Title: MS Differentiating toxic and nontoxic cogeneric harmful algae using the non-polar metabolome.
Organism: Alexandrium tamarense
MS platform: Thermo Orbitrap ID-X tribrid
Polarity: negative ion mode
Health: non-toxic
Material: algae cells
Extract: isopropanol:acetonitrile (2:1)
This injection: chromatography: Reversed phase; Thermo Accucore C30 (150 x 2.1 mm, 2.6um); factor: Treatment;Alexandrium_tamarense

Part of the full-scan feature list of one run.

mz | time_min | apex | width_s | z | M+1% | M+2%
1031.788 | 6.55 | 1.1e5 | 3 | 1 | 69 | -
405.071 | 6.55 | 9.2e4 | 14 | - | - | -
1125.729 | 6.56 | 4.9e5 | 3 | 1 | 75 | 34
1395.348 | 6.56 | 3.5e5 | 3 | 1 | 111 | -
876.380 | 6.56 | 2.6e5 | 4 | 1 | 38 | -
1358.747 | 6.56 | 2.0e5 | 4 | 1 | 60 | 34
1268.808 | 6.56 | 1.9e5 | 4 | 1 | 71 | 51
419.032 | 6.56 | 1.2e5 | 30 | - | - | -
605.562 | 6.56 | 1.0e5 | 3 | - | - | -
186.999 | 6.56 | 9.1e4 | 24 | - | - | -
673.526 | 6.56 | 9.1e4 | 3 | - | - | -
351.008 | 6.56 | 8.9e4 | 4 | - | - | -
445.012 | 6.56 | 8.3e4 | 11 | - | - | -
1020.607 | 6.57 | 1.5e5 | 3 | 1 | 75 | -
315.007 | 6.57 | 1.0e5 | 27 | - | - | -
1131.820 | 6.57 | 9.3e4 | 4 | 1 | 73 | -
951.709 | 6.57 | 8.6e4 | 6 | 1 | 66 | -
1233.706 | 6.58 | 1.4e5 | 4 | 1 | 75 | -
1049.697 | 6.58 | 1.2e5 | 4 | 1 | 98 | -
247.000 | 6.58 | 1.0e5 | 10 | - | - | -
1075.744 | 6.58 | 8.4e4 | 4 | 1 | 85 | -
1065.687 | 6.60 | 8.1e4 | 3 | - | - | -
955.581 | 6.61 | 5.0e5 | 4 | 1 | 85 | 15
1071.715 | 6.61 | 4.7e5 | 4 | 1 | 71 | -
1324.765 | 6.61 | 1.2e5 | 3 | 1 | 63 | -
368.999 | 6.61 | 9.1e4 | 6 | - | - | -
1205.895 | 6.61 | 9.1e4 | 2 | 1 | 69 | -
559.040 | 6.61 | 8.4e4 | 10 | - | - | -
159.975 | 6.62 | 1.7e5 | 4 | - | - | -
953.529 | 6.62 | 1.3e5 | 5 | 1 | 84 | -
1025.698 | 6.62 | 1.2e5 | 3 | 1 | 81 | -
1423.883 | 6.62 | 8.3e4 | 5 | - | - | -
1175.745 | 6.63 | 4.8e5 | 3 | 1 | 78 | 33
1061.450 | 6.63 | 4.7e5 | 3 | 1 | 71 | -
1025.587 | 6.63 | 2.3e5 | 5 | 1 | 85 | 30
1023.715 | 6.63 | 2.1e5 | 3 | 1 | 77 | -
930.705 | 6.63 | 2.0e5 | 3 | 1 | 54 | -
1053.495 | 6.63 | 1.7e5 | 2 | - | - | -
1240.919 | 6.63 | 1.3e5 | 4 | 1 | 91 | -
1052.492 | 6.63 | 1.3e5 | 3 | - | - | -
663.026 | 6.63 | 8.4e4 | 16 | - | - | -
1053.618 | 6.64 | 2.6e5 | 3 | 1 | 55 | 43
969.524 | 6.64 | 2.2e5 | 4 | 1 | 81 | -
1437.887 | 6.64 | 2.1e5 | 3 | 1 | 103 | -
1269.825 | 6.64 | 1.7e5 | 3 | - | - | -
1483.943 | 6.64 | 1.5e5 | 4 | 1 | 86 | 47
1604.903 | 6.64 | 1.4e5 | 2 | 1 | 103 | 85
1466.973 | 6.64 | 1.3e5 | 4 | - | - | -
172.830 | 6.64 | 9.8e4 | 2 | - | - | -
1244.894 | 6.64 | 9.4e4 | 2 | 1 | 92 | -
216.990 | 6.64 | 8.5e4 | 13 | - | - | -
399.009 | 6.64 | 8.0e4 | 4 | - | - | -
1294.909 | 6.65 | 3.0e5 | 3 | 1 | 98 | 53
983.540 | 6.65 | 2.8e5 | 5 | 1 | 68 | -
1169.919 | 6.65 | 2.7e5 | 3 | 1 | 102 | 37
674.886 | 6.65 | 2.4e5 | 6 | 2 | 89 | -
1025.730 | 6.65 | 1.9e5 | 3 | - | - | -
170.833 | 6.65 | 1.8e5 | 3 | - | - | -
1451.902 | 6.65 | 1.6e5 | 3 | 1 | 96 | -
168.836 | 6.65 | 1.2e5 | 3 | - | - | -
1281.832 | 6.65 | 1.1e5 | 3 | 1 | 57 | -
713.557 | 6.65 | 1.1e5 | 3 | - | - | -
1101.754 | 6.65 | 8.0e4 | 2 | - | - | -
1073.731 | 6.66 | 5.1e5 | 4 | 1 | 79 | -
879.492 | 6.66 | 1.1e5 | 3 | - | - | -
495.029 | 6.67 | 9.8e4 | 11 | - | - | -
704.583 | 6.67 | 8.3e4 | 3 | - | - | -
1079.714 | 6.68 | 4.1e5 | 3 | 1 | 18 | -
197.808 | 6.68 | 3.3e5 | 4 | - | - | -
677.025 | 6.68 | 8.3e4 | 10 | - | - | -
195.811 | 6.69 | 2.3e5 | 3 | - | - | -
1049.731 | 6.69 | 1.9e5 | 3 | 1 | 67 | -
851.678 | 6.69 | 9.7e4 | 4 | - | - | -
975.682 | 6.70 | 3.1e5 | 3 | 1 | 54 | -
1469.367 | 6.70 | 3.0e5 | 3 | 1 | 127 | -
799.646 | 6.70 | 2.2e5 | 3 | 1 | 59 | -
199.805 | 6.70 | 1.6e5 | 3 | - | - | -
431.016 | 6.70 | 8.2e4 | 6 | - | - | -
1319.841 | 6.70 | 2.4e5 | 3 | 1 | 79 | 42
1477.831 | 6.70 | 8.8e4 | 2 | - | - | -
950.723 | 6.70 | 8.4e4 | 2 | - | - | -
383.014 | 6.70 | 8.1e4 | 9 | - | - | -
1987.434 | 6.71 | 2.8e5 | 2 | 1 | 121 | -
973.735 | 6.71 | 1.9e5 | 4 | 1 | 73 | -
418.996 | 6.71 | 1.0e5 | 3 | - | - | -
1182.826 | 6.72 | 2.8e5 | 4 | 1 | 63 | 30
401.005 | 6.72 | 9.0e4 | 22 | - | - | -
946.692 | 6.73 | 4.2e5 | 4 | 1 | 71 | 26
1117.778 | 6.73 | 1.1e5 | 3 | - | - | -
896.680 | 6.73 | 8.7e4 | 3 | - | - | -
705.576 | 6.74 | 4.8e5 | 3 | 1 | 47 | -
1936.430 | 6.74 | 1.5e5 | 3 | 1 | 112 | 82
1071.702 | 6.74 | 8.1e4 | 2 | - | - | -
1045.805 | 6.75 | 3.5e5 | 4 | 1 | 82 | 25
1245.826 | 6.76 | 4.7e5 | 3 | 1 | 73 | 34
1045.532 | 6.76 | 3.9e5 | 3 | 1 | 68 | -
1003.713 | 6.76 | 3.7e5 | 3 | 1 | 58 | 23
856.689 | 6.76 | 1.9e5 | 3 | 1 | 56 | -
903.636 | 6.76 | 1.9e5 | 3 | 1 | 50 | -
1194.878 | 6.76 | 1.3e5 | 3 | - | - | -
797.609 | 6.76 | 1.2e5 | 4 | 1 | 60 | -
1092.695 | 6.76 | 1.2e5 | 5 | - | - | -
801.662 | 6.76 | 1.1e5 | 3 | 1 | 71 | -
1987.467 | 6.76 | 9.2e4 | 2 | 1 | 138 | 103
1409.894 | 6.77 | 4.6e5 | 3 | 1 | 80 | 36
720.371 | 6.77 | 1.7e5 | 3 | 1 | 37 | -
527.448 | 6.77 | 1.1e5 | 3 | - | - | -
643.039 | 6.77 | 8.6e4 | 5 | - | - | -
1101.762 | 6.78 | 3.8e5 | 3 | 1 | 55 | 22
1143.734 | 6.78 | 3.0e5 | 3 | 1 | 64 | 25
1145.795 | 6.78 | 1.1e5 | 3 | - | - | -
1544.386 | 6.79 | 4.0e5 | 3 | 1 | 111 | 82
1543.386 | 6.79 | 2.4e5 | 3 | - | - | -
1227.809 | 6.79 | 1.9e5 | 3 | 1 | 82 | 42
1359.878 | 6.79 | 1.2e5 | 4 | 1 | 72 | 37
1089.482 | 6.80 | 9.6e4 | 4 | 1 | 58 | -
1059.820 | 6.81 | 4.3e5 | 3 | 1 | 76 | 24
959.740 | 6.81 | 9.5e4 | 2 | - | - | -
1161.739 | 6.82 | 1.6e5 | 4 | 1 | 72 | -
1487.941 | 6.82 | 8.4e4 | 3 | 1 | 87 | -
803.677 | 6.82 | 3.3e5 | 4 | 1 | 54 | -
955.740 | 6.82 | 3.2e5 | 3 | 1 | 72 | -
925.571 | 6.82 | 1.1e5 | 2 | 1 | 81 | -
1020.608 | 6.83 | 4.5e5 | 2 | 1 | 69 | 30
1722.302 | 6.83 | 1.3e5 | 2 | 1 | 96 | 68
1157.753 | 6.83 | 1.1e5 | 2 | 1 | 84 | -
577.031 | 6.83 | 1.0e5 | 13 | - | - | -
1220.769 | 6.83 | 8.3e4 | 3 | - | - | -
1011.571 | 6.84 | 3.5e5 | 3 | 1 | 61 | 22
1093.719 | 6.84 | 2.8e5 | 3 | 1 | 72 | 29
231.932 | 6.84 | 2.0e5 | 7 | - | - | -
1056.772 | 6.84 | 1.4e5 | 3 | 1 | 55 | -
1266.067 | 6.84 | 1.4e5 | 2 | - | - | -
1261.737 | 6.84 | 1.1e5 | 4 | 1 | 90 | 53
481.463 | 6.84 | 1.1e5 | 11 | - | - | -
595.021 | 6.84 | 8.6e4 | 38 | - | - | -
413.025 | 6.84 | 8.0e4 | 5 | - | - | -
293.176 | 6.85 | 3.7e5 | 28 | - | - | -
1349.825 | 6.85 | 2.2e5 | 3 | 1 | 110 | -
495.479 | 6.85 | 1.2e5 | 7 | - | - | -
717.713 | 6.85 | 1.1e5 | 4 | 1 | 58 | -
467.448 | 6.85 | 9.8e4 | 6 | - | - | -
1352.827 | 6.85 | 8.7e4 | 3 | - | - | -
977.710 | 6.85 | 8.5e4 | 5 | - | - | -
463.023 | 6.85 | 8.4e4 | 19 | - | - | -
607.578 | 6.86 | 5.2e5 | 4 | 1 | 38 | -
1617.404 | 6.86 | 2.0e5 | 3 | 1 | 133 | -
509.495 | 6.86 | 1.3e5 | 8 | - | - | -
1119.734 | 6.86 | 1.0e5 | 4 | 1 | 73 | -
1221.897 | 6.86 | 1.0e5 | 2 | - | - | -
984.543 | 6.86 | 9.2e4 | 4 | - | - | -
523.511 | 6.86 | 8.7e4 | 21 | - | - | -
917.652 | 6.87 | 1.4e5 | 4 | 1 | 89 | -
1028.728 | 6.87 | 1.0e5 | 6 | - | - | -
1171.732 | 6.87 | 9.0e4 | 3 | 1 | 87 | -
1335.879 | 6.88 | 5.2e5 | 4 | 1 | 73 | 34
1222.858 | 6.88 | 1.5e5 | 4 | 1 | 111 | -
952.738 | 6.88 | 1.3e5 | 4 | 1 | 73 | -
747.609 | 6.88 | 1.2e5 | 3 | - | - | -
1203.809 | 6.89 | 1.3e5 | 3 | 1 | 75 | -
926.723 | 6.89 | 1.0e5 | 4 | - | - | -
431.016 | 6.89 | 9.4e4 | 9 | - | - | -
1106.789 | 6.90 | 2.5e5 | 3 | 1 | 56 | 22
1091.480 | 6.90 | 1.5e5 | 3 | 1 | 53 | -
1089.482 | 6.90 | 1.1e5 | 4 | 1 | 76 | -
173.435 | 6.90 | 8.8e4 | 17 | - | - | -
377.004 | 6.90 | 8.0e4 | 17 | - | - | -
1027.725 | 6.91 | 1.3e5 | 4 | - | - | -
1313.849 | 6.91 | 1.2e5 | 3 | 1 | 80 | -
1103.778 | 6.91 | 1.0e5 | 4 | 1 | 79 | -
368.999 | 6.91 | 8.9e4 | 7 | - | - | -
294.179 | 6.91 | 8.1e4 | 39 | - | - | -
1210.858 | 6.92 | 3.5e5 | 4 | 1 | 96 | 31
905.725 | 6.92 | 1.8e5 | 4 | 1 | 73 | -
978.754 | 6.92 | 1.1e5 | 3 | 1 | 66 | -
1145.750 | 6.92 | 1.0e5 | 4 | 1 | 82 | -
531.027 | 6.92 | 9.5e4 | 44 | - | - | -
545.043 | 6.92 | 8.5e4 | 14 | - | - | -
879.709 | 6.93 | 1.6e5 | 5 | 1 | 67 | -
728.641 | 6.93 | 1.0e5 | 3 | 1 | 50 | -
1075.815 | 6.94 | 2.7e5 | 4 | 1 | 89 | 30
1417.933 | 6.94 | 1.0e5 | 8 | 1 | 76 | -
351.008 | 6.94 | 8.3e4 | 9 | - | - | -
1222.909 | 6.95 | 4.1e5 | 3 | 1 | 88 | 35
1205.825 | 6.95 | 1.7e5 | 3 | 1 | 76 | -
159.975 | 6.95 | 1.4e5 | 3 | - | - | -
1304.860 | 6.95 | 1.1e5 | 3 | 1 | 77 | -
257.052 | 6.95 | 8.8e4 | 12 | - | - | -
1691.424 | 6.95 | 8.3e4 | 3 | 1 | 163 | -
1073.836 | 6.95 | 3.9e5 | 4 | 1 | 73 | 23
593.082 | 6.95 | 1.4e5 | 7 | - | - | -
248.961 | 6.97 | 2.4e5 | 5 | - | - | -
952.707 | 6.97 | 1.2e5 | 4 | 1 | 85 | -
529.031 | 6.98 | 8.7e4 | 16 | - | - | -
1089.831 | 6.99 | 2.1e5 | 4 | 1 | 73 | -
351.008 | 6.99 | 9.5e4 | 2 | - | - | -
767.599 | 7.01 | 3.0e5 | 4 | 1 | 63 | -
1087.851 | 7.01 | 2.9e5 | 3 | 1 | 70 | 26
1134.794 | 7.01 | 2.4e5 | 3 | 1 | 74 | 22
1766.444 | 7.01 | 1.8e5 | 3 | 1 | 103 | 86
1040.791 | 7.01 | 1.8e5 | 3 | 1 | 61 | -
768.446 | 7.01 | 1.6e5 | 3 | 2 | 142 | -
1559.881 | 7.01 | 1.1e5 | 3 | 1 | 117 | 53
1765.445 | 7.01 | 8.2e4 | 3 | - | - | -
1036.783 | 7.01 | 8.0e4 | 2 | 1 | 82 | -
1315.865 | 7.02 | 1.4e5 | 3 | 1 | 92 | -
944.736 | 7.02 | 1.1e5 | 4 | 1 | 65 | -
665.620 | 7.03 | 1.3e5 | 4 | 1 | 58 | -
1189.737 | 7.03 | 1.2e5 | 3 | 1 | 70 | -
1121.750 | 7.04 | 4.9e5 | 4 | 1 | 68 | 27
1185.784 | 7.05 | 3.1e5 | 4 | 1 | 76 | 43
945.683 | 7.05 | 2.5e5 | 3 | 1 | 56 | 23
748.403 | 7.05 | 1.4e5 | 3 | - | - | -
1147.766 | 7.06 | 3.6e5 | 4 | 1 | 73 | 29
644.575 | 7.06 | 9.0e4 | 4 | - | - | -
1273.812 | 7.07 | 3.8e5 | 4 | 1 | 83 | 46
1105.793 | 7.07 | 1.4e5 | 3 | 1 | 90 | -
1696.152 | 7.07 | 1.1e5 | 4 | 1 | 110 | 71
1341.800 | 7.07 | 1.1e5 | 4 | 1 | 57 | -
1054.807 | 7.07 | 2.6e5 | 4 | 1 | 59 | 22
1231.840 | 7.07 | 1.8e5 | 3 | 1 | 80 | 49
481.013 | 7.07 | 9.8e4 | 14 | - | - | -
521.138 | 7.08 | 8.0e4 | 30 | - | - | -
831.636 | 7.09 | 4.1e5 | 4 | 1 | 57 | 18
1148.810 | 7.09 | 1.8e5 | 3 | 1 | 72 | -
1596.118 | 7.10 | 2.0e5 | 4 | 1 | 102 | 54
958.751 | 7.10 | 1.8e5 | 4 | 1 | 79 | -
517.011 | 7.10 | 8.2e4 | 40 | - | - | -
712.578 | 7.12 | 1.8e5 | 3 | - | - | -
781.562 | 7.12 | 1.2e5 | 3 | 1 | 59 | -
609.594 | 7.13 | 3.9e5 | 3 | 1 | 40 | -
933.756 | 7.13 | 3.3e5 | 3 | 1 | 67 | 22
933.683 | 7.13 | 1.2e5 | 3 | 1 | 51 | -
405.071 | 7.13 | 9.5e4 | 7 | - | - | -
1103.846 | 7.15 | 2.0e5 | 4 | 1 | 67 | -
1914.481 | 7.15 | 1.4e5 | 3 | 1 | 101 | 100
1162.826 | 7.15 | 1.2e5 | 4 | 1 | 80 | -
1037.780 | 7.17 | 1.6e5 | 3 | 1 | 47 | -
218.989 | 7.17 | 1.1e5 | 23 | - | - | -
1060.768 | 7.17 | 8.5e4 | 2 | 1 | 73 | -
248.961 | 7.18 | 4.6e5 | 19 | - | - | -
451.039 | 7.18 | 1.0e5 | 26 | - | - | -
384.935 | 7.20 | 1.3e5 | 4 | - | - | -
351.008 | 7.20 | 8.0e4 | 6 | - | - | -
1117.862 | 7.21 | 1.7e5 | 4 | 1 | 63 | -
1068.822 | 7.21 | 1.1e5 | 7 | 1 | 64 | -
158.975 | 7.22 | 4.1e5 | 4 | - | - | -
1457.944 | 7.22 | 1.9e5 | 3 | 1 | 119 | 60
732.446 | 7.23 | 2.3e5 | 3 | 2 | 91 | -
1487.883 | 7.23 | 1.0e5 | 3 | 1 | 122 | 56
958.751 | 7.24 | 1.7e5 | 3 | 1 | 81 | 29
1279.754 | 7.25 | 8.2e4 | 4 | 1 | 97 | -
1066.807 | 7.26 | 1.0e5 | 4 | 1 | 70 | -
373.010 | 7.27 | 1.8e5 | 73 | - | - | -
1386.947 | 7.27 | 1.1e5 | 3 | - | - | -
401.005 | 7.27 | 8.1e4 | 32 | - | - | -
1433.943 | 7.30 | 1.7e5 | 3 | 1 | 89 | -
1082.838 | 7.30 | 9.8e4 | 4 | 1 | 65 | -
1383.928 | 7.33 | 5.0e5 | 4 | 1 | 92 | 46
1080.822 | 7.33 | 1.3e5 | 3 | 1 | 54 | -
1371.056 | 7.34 | 1.3e5 | 4 | 1 | 91 | 73
368.999 | 7.34 | 1.0e5 | 6 | - | - | -
1062.820 | 7.35 | 2.0e5 | 3 | 1 | 69 | -
316.948 | 7.35 | 2.0e5 | 18 | - | - | -
956.721 | 7.35 | 1.2e5 | 5 | - | - | -
1011.571 | 7.35 | 9.2e4 | 4 | - | - | -
351.008 | 7.35 | 8.4e4 | 12 | - | - | -
341.145 | 7.36 | 1.3e5 | 116 | - | - | -
452.923 | 7.38 | 1.2e5 | 6 | - | - | -
593.082 | 7.38 | 1.1e5 | 21 | - | - | -
1435.959 | 7.39 | 1.4e5 | 4 | 1 | 104 | 69
180.973 | 7.41 | 1.2e5 | 21 | - | - | -
1094.838 | 7.41 | 8.0e4 | 3 | - | - | -
1407.961 | 7.42 | 1.2e5 | 4 | 1 | 91 | 54
1688.117 | 7.42 | 9.1e4 | 2 | 1 | 74 | 66
1569.980 | 7.46 | 2.8e5 | 6 | 1 | 92 | 52
231.932 | 7.46 | 1.2e5 | 6 | - | - | -
773.495 | 7.46 | 1.1e5 | 4 | 2 | 102 | -
1522.922 | 7.48 | 1.1e5 | 4 | - | - | -
1588.085 | 7.48 | 1.1e5 | 5 | 1 | 125 | 79
1453.931 | 7.49 | 5.1e5 | 4 | 1 | 99 | 50
1411.959 | 7.49 | 3.5e5 | 4 | 1 | 94 | 45
1521.919 | 7.51 | 1.0e5 | 4 | - | - | -
1635.167 | 7.53 | 1.1e5 | 4 | 1 | 95 | -
950.433 | 7.55 | 1.7e5 | 4 | 1 | 47 | -
1488.054 | 7.55 | 1.0e5 | 3 | 1 | 92 | 57
1567.979 | 7.56 | 8.8e4 | 4 | 1 | 53 | -
1514.070 | 7.57 | 1.6e5 | 4 | 1 | 102 | 49
401.005 | 7.58 | 8.1e4 | 13 | - | - | -
1592.993 | 7.58 | 1.0e5 | 4 | 1 | 144 | 77
1649.184 | 7.58 | 9.0e4 | 4 | 1 | 132 | 68
384.935 | 7.61 | 1.3e5 | 11 | - | - | -
1603.124 | 7.61 | 8.6e4 | 3 | - | - | -
1716.169 | 7.63 | 1.2e5 | 3 | 1 | 60 | 42
1435.992 | 7.66 | 5.0e5 | 4 | 1 | 99 | 58
1581.996 | 7.67 | 8.9e4 | 3 | 1 | 53 | -
452.923 | 7.68 | 1.1e5 | 10 | - | - | -
1607.009 | 7.68 | 8.2e4 | 3 | 1 | 83 | -
1616.116 | 7.71 | 2.3e5 | 3 | 1 | 123 | 70
1695.041 | 7.71 | 5.1e5 | 4 | 1 | 127 | 83
1207.754 | 7.71 | 2.1e5 | 4 | 1 | 97 | 37
1413.975 | 7.71 | 1.8e5 | 3 | 1 | 124 | 47
1669.025 | 7.72 | 8.0e4 | 3 | 1 | 121 | 68
257.052 | 7.74 | 1.5e5 | 6 | - | - | -
995.736 | 7.75 | 1.3e5 | 4 | 1 | 94 | -
1313.943 | 7.78 | 9.2e4 | 5 | 1 | 90 | 44
1479.149 | 7.79 | 1.1e5 | 5 | 1 | 100 | 65
1448.005 | 7.79 | 8.9e4 | 4 | 1 | 79 | -
1542.101 | 7.80 | 2.9e5 | 4 | 1 | 97 | 52
1516.085 | 7.80 | 1.7e5 | 4 | 1 | 102 | 49
1621.024 | 7.81 | 5.3e5 | 4 | 1 | 119 | 67
1595.009 | 7.81 | 2.6e5 | 4 | 1 | 111 | 71
158.975 | 7.82 | 1.4e5 | 9 | - | - | -
1630.153 | 7.86 | 2.0e5 | 4 | 1 | 121 | 60
384.935 | 7.86 | 2.0e5 | 6 | - | - | -
452.923 | 7.86 | 1.6e5 | 6 | - | - | -
368.999 | 7.86 | 9.7e4 | 21 | - | - | -
520.911 | 7.86 | 8.5e4 | 4 | - | - | -
978.465 | 7.87 | 1.0e5 | 2 | - | - | -
1703.075 | 7.89 | 1.9e5 | 4 | 1 | 114 | 94
356.998 | 7.89 | 8.3e4 | 11 | - | - | -
257.052 | 7.91 | 1.6e5 | 7 | - | - | -
1644.169 | 7.94 | 2.7e5 | 4 | 1 | 105 | 70
1545.208 | 7.95 | 8.4e4 | 4 | 1 | 99 | 48
747.609 | 7.96 | 3.3e5 | 4 | 1 | 47 | -
601.029 | 8.01 | 1.0e5 | 143 | - | - | -
1687.080 | 8.02 | 1.9e5 | 4 | 1 | 118 | 83
365.004 | 8.04 | 8.1e4 | 171 | - | - | -
1235.785 | 8.04 | 8.1e4 | 6 | 1 | 104 | -
1456.029 | 8.06 | 8.5e4 | 4 | 1 | 86 | -
218.989 | 8.11 | 8.6e4 | 7 | - | - | -
520.911 | 8.11 | 1.7e5 | 9 | - | - | -
384.935 | 8.12 | 3.7e5 | 16 | - | - | -
374.906 | 8.12 | 9.4e4 | 7 | - | - | -
306.919 | 8.12 | 8.8e4 | 15 | - | - | -
351.008 | 8.13 | 8.0e4 | 7 | - | - | -
551.033 | 8.14 | 9.3e4 | 106 | - | - | -
569.022 | 8.16 | 1.2e5 | 52 | - | - | -
397.889 | 8.16 | 1.0e5 | 32 | - | - | -
437.023 | 8.17 | 1.4e5 | 152 | - | - | -
1556.068 | 8.20 | 8.2e4 | 4 | 1 | 107 | 90
520.911 | 8.21 | 1.9e5 | 3 | - | - | -
158.975 | 8.21 | 1.7e5 | 17 | - | - | -
1582.083 | 8.21 | 1.3e5 | 4 | 1 | 132 | 92
374.906 | 8.21 | 8.9e4 | 3 | - | - | -
452.923 | 8.22 | 3.3e5 | 4 | - | - | -
588.897 | 8.22 | 1.1e5 | 2 | - | - | -
447.028 | 8.24 | 8.2e4 | 111 | - | - | -
351.008 | 8.24 | 7.9e4 | 10 | - | - | -
241.011 | 8.25 | 9.9e4 | 89 | - | - | -
437.043 | 8.27 | 8.7e4 | 6 | - | - | -
345.104 | 8.28 | 3.6e5 | 7 | 1 | 12 | -
180.973 | 8.28 | 3.2e5 | 14 | - | - | -
479.091 | 8.28 | 1.6e5 | 7 | - | - | -
226.995 | 8.28 | 1.1e5 | 32 | - | - | -
273.017 | 8.28 | 1.0e5 | 44 | - | - | -
300.098 | 8.28 | 8.0e4 | 8 | - | - | -
257.052 | 8.29 | 2.2e5 | 5 | - | - | -
469.030 | 8.29 | 1.4e5 | 151 | - | - | -
387.026 | 8.29 | 1.2e5 | 125 | - | - | -
368.999 | 8.29 | 9.6e4 | 10 | - | - | -
515.016 | 8.29 | 8.4e4 | 85 | - | - | -
405.071 | 8.30 | 1.1e5 | 13 | - | - | -
355.019 | 8.34 | 1.5e5 | 145 | - | - | -
242.987 | 8.37 | 1.1e5 | 14 | - | - | -
578.868 | 8.37 | 9.9e4 | 7 | - | - | -
158.975 | 8.38 | 2.3e5 | 9 | - | - | -
724.873 | 8.38 | 8.5e4 | 6 | - | - | -
510.882 | 8.39 | 1.4e5 | 8 | - | - | -
588.897 | 8.42 | 2.3e5 | 7 | - | - | -
656.885 | 8.42 | 1.4e5 | 7 | - | - | -
555.007 | 8.42 | 8.6e4 | 45 | - | - | -
351.008 | 8.45 | 8.0e4 | 6 | - | - | -
226.995 | 8.46 | 1.0e5 | 84 | - | - | -
1610.115 | 8.49 | 1.5e5 | 4 | 1 | 126 | 80
943.761 | 8.50 | 4.9e5 | 4 | 1 | 53 | 22
378.918 | 8.52 | 8.2e4 | 33 | - | - | -
579.027 | 8.53 | 9.9e4 | 103 | - | - | -
597.017 | 8.53 | 8.7e4 | 137 | - | - | -
401.005 | 8.54 | 8.2e4 | 16 | - | - | -
370.994 | 8.56 | 8.6e4 | 144 | - | - | -
440.998 | 8.57 | 1.0e5 | 133 | - | - | -
383.014 | 8.58 | 8.7e4 | 14 | - | - | -
1624.131 | 8.59 | 2.2e5 | 4 | 1 | 113 | 71
218.989 | 8.59 | 9.8e4 | 25 | - | - | -
351.008 | 8.59 | 8.1e4 | 6 | - | - | -
519.027 | 8.60 | 1.3e5 | 153 | - | - | -
356.998 | 8.61 | 8.0e4 | 3 | - | - | -
547.022 | 8.62 | 9.0e4 | 72 | - | - | -
499.021 | 8.66 | 8.1e4 | 97 | - | - | -
415.021 | 8.68 | 8.4e4 | 119 | - | - | -
259.002 | 8.71 | 1.4e5 | 109 | - | - | -
433.012 | 8.71 | 9.9e4 | 141 | - | - | -
523.002 | 8.71 | 9.5e4 | 94 | - | - | -
1034.527 | 8.72 | 1.6e5 | 5 | 1 | 56 | -
537.018 | 8.72 | 1.1e5 | 162 | - | - | -
368.999 | 8.73 | 8.0e4 | 26 | - | - | -
332.998 | 8.75 | 1.1e5 | 232 | - | - | -
194.989 | 8.75 | 9.8e4 | 47 | - | - | -
408.992 | 8.75 | 9.7e4 | 38 | - | - | -
